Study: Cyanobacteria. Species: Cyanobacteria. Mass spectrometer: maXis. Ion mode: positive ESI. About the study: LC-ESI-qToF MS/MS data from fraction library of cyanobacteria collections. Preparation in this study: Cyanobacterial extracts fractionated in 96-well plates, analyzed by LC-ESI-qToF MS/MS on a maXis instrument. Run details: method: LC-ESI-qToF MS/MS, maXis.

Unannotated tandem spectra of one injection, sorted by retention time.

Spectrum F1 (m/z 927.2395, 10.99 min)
m/z,INTENSITY
925.553,588
922.993,671
867.636,454
789.652,464
787.411,506
728.793,495
701.174,506
700.510,464
682.271,444
651.855,475
634.882,723
605.897,557
592.066,536
510.581,444
509.583,650
508.579,660
496.573,1640
495.567,4902
494.565,9999
492.564,464
489.544,526
456.842,598
403.352,475
364.165,454
362.926,547
227.958,454
226.949,1413
158.963,1404

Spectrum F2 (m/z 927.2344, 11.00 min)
m/z,INTENSITY
859.582,715
817.820,649
791.018,484
741.890,484
660.808,572
606.902,572
567.889,462
537.898,517
522.605,473
518.902,506
508.588,649
496.567,1760
495.571,3630
494.654,506
494.567,9999
456.847,594
441.296,473
430.911,1452
395.308,539
362.921,1199
362.161,869
336.918,616
315.225,517
294.947,484
243.939,484
242.924,473
226.947,1639
158.963,550

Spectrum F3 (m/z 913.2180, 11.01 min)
m/z,INTENSITY
773.388,590
722.972,576
718.698,670
677.980,536
657.562,536
650.854,550
605.917,1153
567.636,643
565.268,576
496.573,550
495.570,2600
494.565,9999
481.554,576
480.550,1836
478.312,617
447.900,1166
430.913,804
411.369,670
404.904,563
379.920,550
340.000,697
281.930,536
226.949,2588
209.044,684
200.956,1313
186.887,523
159.965,523
107.965,670

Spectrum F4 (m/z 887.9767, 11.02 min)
m/z,INTENSITY
885.760,816
810.540,723
790.346,723
775.580,816
666.953,798
566.883,965
496.339,760
473.320,946
471.288,1001
457.851,742
457.316,909
457.281,742
456.315,5600
455.503,742
455.311,9999
448.198,1020
430.913,1317
413.878,742
401.941,1391
382.897,779
379.218,835
343.122,760
294.930,1261
285.093,853
265.957,872
226.952,4731
158.962,1817
129.985,872

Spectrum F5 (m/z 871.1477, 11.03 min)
m/z,INTENSITY
719.834,1039
634.876,1310
626.933,1019
601.634,1019
566.881,1788
508.165,956
498.903,1455
457.362,1019
456.313,3117
455.313,6611
442.298,3720
441.297,6049
440.497,1268
439.505,6030
438.504,9999
438.262,1081
430.911,2619
400.898,1019
386.229,998
362.924,2037
343.137,1164
325.065,1268
315.158,2037
265.958,1247
226.951,4199
209.038,1081
158.962,2245
150.010,936

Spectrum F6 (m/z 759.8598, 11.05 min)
m/z,INTENSITY
756.462,5098
727.890,1396
649.450,1254
648.448,4161
647.442,9999
624.835,1852
586.906,1482
572.352,1396
542.721,1453
535.322,4929
483.753,1340
462.913,1425
432.883,1282
430.093,1367
426.218,1367
424.202,1567
423.194,1624
416.079,1396
378.222,1282
362.927,1282
344.025,1282
343.018,1367
339.152,1596
324.168,1396
321.266,1367
240.896,1254
226.948,2337
158.965,1340

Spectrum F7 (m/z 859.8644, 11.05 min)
m/z,INTENSITY
857.540,1964
856.662,1536
840.750,1536
809.836,1572
796.072,1714
728.776,1857
703.868,2000
578.801,1857
537.910,1500
522.592,3464
494.560,3358
455.309,2750
447.907,1821
442.304,3679
441.370,1500
441.297,5036
439.504,5572
438.503,5752
428.281,1500
426.378,1572
426.284,2036
401.934,1679
388.848,1714
362.926,2180
336.932,1536
318.866,1607
226.952,9999
158.965,1750

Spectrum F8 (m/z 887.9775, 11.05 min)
m/z,INTENSITY
885.622,935
816.509,975
522.587,1382
495.568,1097
494.573,2296
478.032,935
471.909,1158
457.320,894
456.317,5385
456.279,996
455.375,1016
455.313,9999
454.496,1240
447.917,874
442.323,894
439.511,874
430.906,1544
408.945,1057
363.940,894
362.921,854
352.798,1016
301.209,1077
227.213,1219
226.950,2154
216.921,1626
158.962,2744
149.935,854
133.065,1544

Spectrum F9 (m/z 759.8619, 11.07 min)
m/z,INTENSITY
757.978,1590
733.816,1632
648.444,7911
647.449,9999
647.155,1632
555.481,2301
549.387,1673
537.314,1673
536.326,1673
535.319,3558
529.011,1590
488.890,2594
485.013,1715
455.314,1673
443.872,1673
433.341,1842
429.015,1800
423.191,3305
392.723,2135
391.281,1966
323.341,3430
265.964,1673
227.952,2093
226.953,5022
216.923,1715
175.952,1757
148.973,2301
142.940,1549

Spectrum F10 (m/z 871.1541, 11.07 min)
m/z,INTENSITY
869.566,649
702.847,773
634.888,804
608.872,711
573.417,742
566.877,2580
517.305,618
508.584,680
464.888,633
456.316,1979
455.312,4436
453.376,726
447.897,665
443.308,1066
442.302,2627
441.297,3401
440.495,649
439.506,4050
438.502,9999
430.916,649
362.925,757
338.965,633
265.960,633
252.891,973
239.970,711
226.951,2890
158.965,1870
147.073,881

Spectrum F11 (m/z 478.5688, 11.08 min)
m/z,INTENSITY
476.487,9999
476.414,2690
476.292,6069
476.114,2483
475.487,2827
475.297,3447
475.112,2483
459.283,4826
442.289,2551
441.294,8276
437.353,2413
434.330,2551
418.281,2966
392.179,3103
366.023,2759
348.089,2483
294.191,4138
285.895,3171
275.161,2895
268.299,2759
259.116,3379
186.886,2413
165.012,2966
149.027,3310
141.162,3862
141.059,2759

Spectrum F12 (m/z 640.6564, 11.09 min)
m/z,INTENSITY
638.770,9999
638.550,7752
638.398,9629
637.531,6874
637.403,5750
624.456,5251
601.567,5375
593.575,6250
573.384,6498
570.310,5375
569.326,5750
513.285,5502
506.863,6250
474.193,5875
471.843,5502
415.169,5875
405.126,5875
366.910,5750
362.921,8000
348.133,6002
328.348,6002
311.293,5251
302.176,6874
300.972,5875
297.985,5251
163.093,5127
122.099,5251
111.042,5875

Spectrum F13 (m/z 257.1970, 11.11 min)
m/z,INTENSITY
255.189,9999
255.105,6791
239.150,6603
214.114,6791
213.011,7167
208.919,8299
189.088,8679
165.161,8679
108.140,9243

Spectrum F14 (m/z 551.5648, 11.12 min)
m/z,INTENSITY
549.568,5856
549.364,6140
549.324,8714
548.753,5572
533.520,6140
524.723,6713
504.264,9999
492.563,6000
481.261,9859
479.259,5572
476.662,6284
465.234,8286
425.277,6284
412.938,5856
385.153,6284
316.203,7425
309.981,5712
298.917,5856
277.960,6857
270.323,7285
261.131,6997
249.159,7141
245.008,7713
228.237,8426
226.952,6000
158.972,5712
127.043,6429
122.103,5712

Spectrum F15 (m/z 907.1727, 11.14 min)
m/z,INTENSITY
905.574,2268
904.574,5078
903.564,5712
902.545,1428
838.838,1520
771.868,1202
770.849,3039
759.585,1451
702.866,2154
661.288,1293
593.270,2245
592.273,2131
591.261,4626
574.247,1247
559.232,1361
532.243,1610
518.234,1202
515.244,1678
498.898,1745
495.573,1428
494.562,4489
488.877,1224
430.909,3379
362.928,4353
265.961,1610
241.043,1428
227.954,2335
226.953,9999

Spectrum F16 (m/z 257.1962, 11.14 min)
m/z,INTENSITY
255.188,5834
255.142,7667
239.148,7503
238.250,6002
238.185,6836
238.050,7168
190.903,9999
189.052,5834
187.082,6169
183.094,9835
175.145,6501
159.093,8337

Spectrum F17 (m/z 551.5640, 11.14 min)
m/z,INTENSITY
549.341,8285
548.856,4185
548.264,4100
548.147,4356
547.994,3418
521.791,3674
503.247,7007
499.267,3418
494.556,3674
492.559,5553
490.533,3418
482.266,8200
481.263,9999
476.423,4185
467.311,3503
418.985,4957
413.124,4443
345.005,3589
331.166,4015
325.052,3503
299.178,3674
282.315,4100
265.958,3674
226.949,3589
217.079,3930
140.082,4015
137.128,4185
135.005,4443

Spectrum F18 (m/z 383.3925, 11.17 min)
m/z,INTENSITY
345.225,677
344.218,3488
343.223,2486
342.221,9999
317.213,942
315.211,1659
315.121,296
273.159,396
259.147,742
258.897,251
245.129,356
234.117,276
232.117,261
231.118,261
229.103,311
203.086,561
201.084,231
201.061,366
193.067,331
189.069,361
187.068,261
181.948,276
179.049,416
165.035,246
161.036,276
133.005,236
130.966,406
70.034,236

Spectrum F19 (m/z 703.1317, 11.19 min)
m/z,INTENSITY
701.386,2632
700.393,817
669.458,853
653.857,798
639.406,817
634.883,1398
629.367,817
583.500,925
567.900,998
566.886,1488
552.342,853
537.903,817
499.323,908
498.900,5244
495.303,798
441.953,1089
430.911,6840
430.858,798
401.933,998
363.928,908
362.925,2995
345.176,817
297.099,817
294.979,1398
226.950,9999
173.078,817
158.964,3393
129.987,1053

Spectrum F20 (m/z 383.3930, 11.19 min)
m/z,INTENSITY
345.213,1415
344.218,5727
343.222,1700
342.873,694
342.220,9999
317.207,1537
315.207,3374
284.352,680
273.153,599
262.157,789
260.152,707
259.146,1415
259.086,803
247.135,666
245.135,1170
242.079,626
217.097,939
205.085,776
202.044,544
200.050,544
193.061,912
189.070,599
177.051,558
161.042,612
132.980,599
130.967,558
104.975,599
89.943,694

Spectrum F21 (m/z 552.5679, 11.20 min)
m/z,INTENSITY
550.624,1368
550.568,604
550.332,378
550.202,420
549.343,428
543.372,411
533.539,386
518.341,420
500.262,370
498.283,2829
497.277,9999
494.559,353
492.495,370
482.265,411
481.253,504
476.306,344
464.535,378
443.223,361
441.217,1091
404.933,336
392.947,361
326.381,437
282.951,370
254.282,395
236.241,344
228.158,378
197.983,411
184.891,370

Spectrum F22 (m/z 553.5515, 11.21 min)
m/z,INTENSITY
551.827,489
551.626,1387
551.549,460
551.497,890
551.467,343
551.354,3088
551.295,358
550.626,854
515.278,584
499.282,1233
498.282,3969
497.409,387
497.278,9999
497.218,343
456.278,350
442.220,445
441.213,1044
403.006,533
338.352,387
323.326,343
290.272,350
287.148,402
282.955,372
281.921,365
268.298,350
254.275,627
228.239,423
122.095,584

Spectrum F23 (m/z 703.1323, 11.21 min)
m/z,INTENSITY
634.891,1014
616.796,655
566.880,2091
565.812,733
532.558,842
521.176,749
500.903,671
498.900,3120
492.570,687
489.774,749
433.871,655
431.921,1014
430.911,9999
401.933,967
363.920,640
362.921,2293
311.306,718
272.125,640
271.069,873
265.963,749
258.180,640
226.951,7738
195.057,702
174.077,640
173.079,1030
162.994,780
158.964,2059
149.051,702

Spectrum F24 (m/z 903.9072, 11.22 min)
m/z,INTENSITY
901.550,1188
899.592,1014
883.553,1130
771.894,724
770.856,1594
702.855,956
634.867,1695
592.344,696
592.264,1870
591.262,3623
575.266,1029
568.893,696
566.879,855
560.220,666
559.235,898
531.247,986
515.239,1362
476.257,2290
430.910,1261
368.982,768
362.928,1087
334.939,696
320.859,710
295.256,840
283.266,666
226.951,9999
158.964,754
156.988,782

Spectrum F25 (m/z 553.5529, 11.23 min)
m/z,INTENSITY
551.827,387
551.624,360
551.503,448
551.353,1878
550.630,901
521.591,151
517.289,140
499.283,428
498.281,3308
497.279,9999
485.289,137
465.244,146
442.219,286
441.216,618
440.253,137
420.881,135
420.232,135
385.151,187
362.924,220
353.085,135
320.855,135
299.343,135
298.344,137
270.980,137
233.160,143
232.133,148
129.989,173
121.065,137

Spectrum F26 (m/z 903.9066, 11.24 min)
m/z,INTENSITY
901.547,4168
884.538,2971
851.506,2283
839.827,2428
838.848,1992
702.862,3079
634.878,4820
592.264,3622
591.263,7392
575.262,2936
575.219,2138
566.893,3515
559.237,4132
537.908,2138
531.239,5509
524.822,1956
504.250,3260
503.237,2102
498.894,2428
477.257,2138
469.333,2536
455.311,2390
432.902,2354
430.912,3188
362.927,2681
309.284,2066
226.950,9999
158.962,5398

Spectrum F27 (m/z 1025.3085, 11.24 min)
m/z,INTENSITY
967.825,955
889.935,1033
872.827,857
808.390,877
759.573,916
731.882,857
623.482,857
574.981,877
569.326,877
557.861,897
497.584,897
496.552,1130
495.570,2417
494.702,1053
494.565,9999
473.101,877
430.909,1014
427.882,838
401.183,1072
379.926,975
368.345,818
362.931,1734
345.916,857
279.232,955
265.962,936
226.951,4951
226.781,1072
158.967,1852

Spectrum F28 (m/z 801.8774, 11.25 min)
m/z,INTENSITY
799.475,7867
737.507,2800
727.184,1866
596.893,2044
498.902,2444
495.335,1866
456.857,1866
438.507,2666
430.919,3732
394.234,1955
392.888,2399
362.922,1955
355.287,1910
329.246,2221
315.160,2000
306.895,2000
283.980,2133
282.320,3109
273.174,2133
271.174,1955
265.983,2089
265.958,4488
255.216,2221
252.875,2532
227.946,2444
226.951,9999
184.886,2177
150.127,2177

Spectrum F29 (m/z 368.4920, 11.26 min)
m/z,INTENSITY
338.357,346
329.344,293
328.351,313
327.342,2056
327.260,353
326.341,5977
326.206,326
325.936,326
324.329,333
322.347,353
321.864,346
312.325,273
309.333,439
308.332,2222
303.156,299
300.960,439
285.266,266
283.319,2242
282.314,9999
282.246,299
282.116,339
268.295,259
252.876,266
238.068,346
234.989,299
187.057,452
184.890,492
129.986,266

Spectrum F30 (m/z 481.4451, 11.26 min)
m/z,INTENSITY
479.794,2146
479.306,2821
479.237,1595
478.302,3004
474.812,3373
472.288,2146
465.506,2391
442.301,3864
441.298,9999
413.261,2146
351.113,2269
350.212,2514
344.142,3373
312.087,3495
306.920,3681
293.181,2514
278.106,2146
265.954,3004
257.274,3495
256.264,2697
237.007,3557
232.128,2759
226.949,2331
126.053,2697

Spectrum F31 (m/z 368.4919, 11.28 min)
m/z,INTENSITY
366.967,219
338.946,240
328.346,325
327.348,1473
326.342,6695
321.864,256
313.339,432
312.248,261
310.331,224
309.328,592
308.331,1665
301.170,277
300.975,288
283.318,2321
282.315,9999
282.276,235
282.139,245
254.879,235
232.995,315
231.095,261
226.250,251
220.942,245
209.886,240
201.036,224
199.172,267
177.112,245
104.045,229
102.063,261

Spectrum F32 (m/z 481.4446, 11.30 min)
m/z,INTENSITY
479.398,972
479.247,1364
479.210,930
478.311,992
471.954,868
471.764,1075
456.129,1240
443.309,909
442.303,3182
441.295,9999
439.734,1013
413.277,909
394.439,1013
337.134,1013
312.338,1343
291.154,972
275.025,930
244.139,909
242.296,889
242.184,847
240.271,889
230.107,909
227.125,992
226.953,1549
225.075,889
206.878,950
201.070,909
158.964,1778

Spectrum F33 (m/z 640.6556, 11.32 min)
m/z,INTENSITY
637.552,7377
637.344,7542
624.554,8688
624.151,8688
620.670,7542
572.349,6883
571.328,8524
569.501,7865
569.307,9670
556.864,7865
553.290,6883
504.950,9175
489.382,7377
474.196,7377
441.288,7700
417.250,7048
401.960,9505
311.290,7213
307.038,6883
283.262,9999
265.961,7377
243.136,8688
242.017,7865
232.947,6883
226.944,9175
200.947,6883
122.099,8359
108.078,7377

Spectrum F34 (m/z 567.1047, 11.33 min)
m/z,INTENSITY
565.327,1935
564.355,1455
563.361,839
562.665,805
532.853,736
529.326,805
522.522,959
520.576,1010
431.920,2243
430.915,5786
383.229,719
365.056,736
363.928,1301
362.924,9042
298.019,822
295.937,839
294.937,4314
285.848,805
226.951,9999
220.895,856
200.951,925
161.018,719
158.961,2397
148.110,908
147.061,719
133.087,736
132.984,942
90.977,1610

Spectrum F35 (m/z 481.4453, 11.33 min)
m/z,INTENSITY
479.204,4036
458.376,3945
455.280,3578
444.014,3578
442.300,7430
442.087,3303
441.295,9999
399.164,3669
398.974,3578
375.201,3669
362.926,5045
336.799,3760
335.689,4127
299.167,3945
284.816,3669
256.310,4587
254.285,4127
253.169,3485
252.960,4127
244.130,3669
243.086,4496
242.287,4221
231.089,3854
209.036,3760
173.094,3945
166.095,4587
133.083,3303
124.126,5230

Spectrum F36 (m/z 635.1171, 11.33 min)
m/z,INTENSITY
633.385,788
618.428,908
617.657,873
595.477,1078
569.310,3152
565.283,736
499.911,753
498.926,908
469.420,736
432.920,1267
431.908,1523
430.911,5429
369.307,822
363.934,1284
362.927,4846
360.878,788
310.310,1182
283.260,736
265.970,925
239.091,719
228.095,805
227.951,770
226.950,9999
206.075,788
171.063,805
158.963,5429
129.991,805
90.975,736

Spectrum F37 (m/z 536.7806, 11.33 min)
m/z,INTENSITY
536.787,3514
535.273,2968
534.853,2909
520.584,5210
489.810,2909
485.293,2605
469.333,3999
467.091,3453
436.503,2968
412.234,2605
404.930,2543
402.962,2543
336.925,2847
322.135,2726
297.054,2847
285.300,3210
284.294,7874
271.315,2543
270.307,3030
265.964,9999
249.900,2847
226.952,5086
208.102,2788
197.971,2605
195.177,2543
170.055,2726
129.987,5210
111.040,3151

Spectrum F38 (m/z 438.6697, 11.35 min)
m/z,INTENSITY
436.898,6963
436.229,4938
413.487,4559
402.758,5696
396.426,6206
394.329,5317
373.164,5317
371.157,9999
367.695,5317
357.145,5823
353.141,5823
335.146,5696
330.988,6332
325.117,4559
321.207,5696
315.157,7725
300.966,4812
298.300,5570
282.317,5823
266.967,4812
245.191,5191
242.280,5191
233.081,5949
226.950,6332
214.250,5570
129.984,6206
127.145,5065
127.110,6079

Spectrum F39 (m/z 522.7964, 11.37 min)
m/z,INTENSITY
520.830,2763
520.580,5928
520.393,2361
520.299,2361
517.810,2763
506.534,3668
503.311,3917
466.531,3517
464.522,8136
458.959,2612
455.312,7084
454.965,2411
441.281,2512
420.247,2411
399.450,2712
388.849,2411
327.196,2612
320.864,5224
318.868,2361
289.147,2311
270.313,9999
252.879,2461
243.117,2612
226.950,4169
216.917,2411
184.890,5224
177.112,2311
94.066,2411

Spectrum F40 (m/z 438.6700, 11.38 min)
m/z,INTENSITY
437.155,7549
436.410,7926
436.335,8114
404.713,7549
402.290,6795
396.893,6795
391.201,8303
381.295,7361
369.008,7361
350.185,8491
309.185,8868
297.249,8868
251.087,8303
242.286,7926
233.092,7738
219.038,6795
214.254,9999
202.109,8491
198.056,7926
197.969,7926

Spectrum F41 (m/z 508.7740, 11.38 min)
m/z,INTENSITY
507.208,2802
507.112,3823
506.532,2548
470.341,4075
469.323,6308
459.212,2484
441.293,9999
440.143,2802
438.232,2676
426.188,2676
331.165,3312
324.202,2484
318.122,2993
305.157,2357
284.329,4586
283.286,2676
275.123,3248
270.311,2420
265.958,2739
257.136,2866
256.307,3377
255.285,2484
236.238,2676
235.221,2484
229.995,2484
228.239,2420
197.980,2802
97.862,3312

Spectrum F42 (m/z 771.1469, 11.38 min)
m/z,INTENSITY
754.773,1239
702.871,1239
699.489,1132
686.446,1104
634.878,1590
633.932,1132
566.882,6681
499.902,1159
498.903,8652
495.059,1185
494.566,1751
431.913,2155
430.916,5740
409.221,1077
401.937,1185
376.342,1294
326.873,1267
296.906,1159
289.929,1617
265.962,1239
252.871,1455
242.915,1239
228.949,1212
226.951,9999
190.092,1267
158.960,1185
124.900,1104
122.099,1294

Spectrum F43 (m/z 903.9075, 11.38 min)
m/z,INTENSITY
901.539,3327
884.556,986
884.544,1064
883.530,1277
835.798,1180
770.847,2900
702.860,1664
681.814,967
634.874,1741
594.291,1180
592.268,1548
591.257,2418
566.886,1064
522.585,1044
498.905,1373
495.834,1025
494.564,2340
457.349,1044
456.837,1006
430.909,2224
401.955,986
362.926,2727
353.952,986
311.302,1083
284.261,948
244.960,1064
226.952,9999
158.960,2514

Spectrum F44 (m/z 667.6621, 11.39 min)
m/z,INTENSITY
665.694,1647
648.707,1608
618.867,1647
599.089,1608
598.324,1804
568.888,1686
567.299,1843
566.885,2275
551.603,1608
498.287,1764
476.973,1883
464.912,1843
430.912,2824
401.935,1764
372.979,2000
362.924,4862
352.904,1843
331.132,1569
284.266,3528
283.257,2156
250.170,1804
229.093,1725
227.956,1961
226.949,9999
209.039,1961
170.093,2039
158.964,4509
150.129,1569

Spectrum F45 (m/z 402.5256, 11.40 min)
m/z,INTENSITY
400.300,4590
400.189,2209
370.179,2616
337.142,5056
336.834,2674
333.174,2267
323.733,2442
319.170,2733
283.258,6509
268.953,2442
265.958,7614
226.957,2616
211.002,2616
199.001,2674
198.978,2209
197.977,2964
188.146,2500
167.075,3893
151.132,4245
151.090,3371
150.093,9999
139.148,2267
136.083,2150
133.089,5987
132.081,5056
129.986,5000
122.093,2267
105.072,2325

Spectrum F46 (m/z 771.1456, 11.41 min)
m/z,INTENSITY
729.759,967
702.855,4013
636.912,748
634.871,3923
566.885,1733
558.804,748
547.227,767
499.900,857
498.899,4599
494.556,857
441.768,967
431.072,803
430.908,3029
430.779,821
406.937,803
393.202,821
373.236,912
370.087,767
362.926,3996
294.938,1040
289.001,803
285.292,821
271.127,748
265.961,1150
255.931,748
226.950,9999
158.963,2171
147.079,748

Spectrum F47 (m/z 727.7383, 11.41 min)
m/z,INTENSITY
725.589,9999
725.449,2565
706.008,1770
704.460,1902
686.433,3983
685.426,2788
638.343,1770
608.363,1725
604.002,1991
596.892,1770
595.883,1858
592.812,5529
566.914,2434
566.862,1681
474.897,1770
459.146,2167
457.327,1681
456.823,1991
430.907,2167
375.199,1770
350.180,1947
324.897,1858
265.969,4025
252.870,5885
227.202,1637
226.947,6681
200.102,1637
197.972,1770

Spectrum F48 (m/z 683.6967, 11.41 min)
m/z,INTENSITY
681.683,3023
681.554,8294
681.497,3256
681.415,5273
681.330,6978
617.476,3178
614.352,3411
613.341,3411
592.850,3256
568.901,3102
503.077,3256
495.288,3643
458.860,3102
430.915,5814
425.254,3489
362.919,3023
322.009,3023
316.966,3102
305.150,3023
297.280,4185
252.874,3178
243.940,3489
243.117,3178
231.127,3332
226.948,9999
200.125,4342
158.968,3178
150.125,2945

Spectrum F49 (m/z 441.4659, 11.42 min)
m/z,INTENSITY
439.506,5807
439.421,705
439.350,591
439.241,933
439.171,686
438.501,9999
438.236,2247
409.366,800
399.287,686
384.691,724
384.375,838
371.172,819
332.176,819
330.170,781
315.088,667
304.984,838
275.109,667
275.067,857
273.064,838
271.082,838
265.959,686
226.948,781
224.890,705
215.092,914

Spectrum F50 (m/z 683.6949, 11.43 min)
m/z,INTENSITY
682.089,2671
681.561,9999
681.476,2500
679.431,2386
615.491,2330
560.287,2330
525.815,2386
492.786,2273
481.957,2671
478.922,2557
464.286,2444
430.911,6305
415.204,2444
408.943,2613
389.840,2784
362.923,5454
345.164,2330
344.023,2273
343.226,2898
311.928,2330
275.870,3295
226.951,3352
224.037,3921
158.963,2955
152.110,2898
151.970,2557
130.991,2671
113.017,2613

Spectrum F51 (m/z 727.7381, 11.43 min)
m/z,INTENSITY
725.591,9999
686.449,7370
685.437,4234
592.819,3649
547.284,3504
526.303,3940
524.819,3430
522.225,2991
469.336,3575
461.905,2920
456.923,3795
456.843,3065
454.205,2920
440.439,3356
437.188,3139
430.910,3139
401.927,3795
362.923,3065
327.046,3430
320.863,5768
317.214,3430
299.129,2991
295.184,2991
226.950,6350
200.952,3795
182.945,3356
123.105,3065
119.085,2991
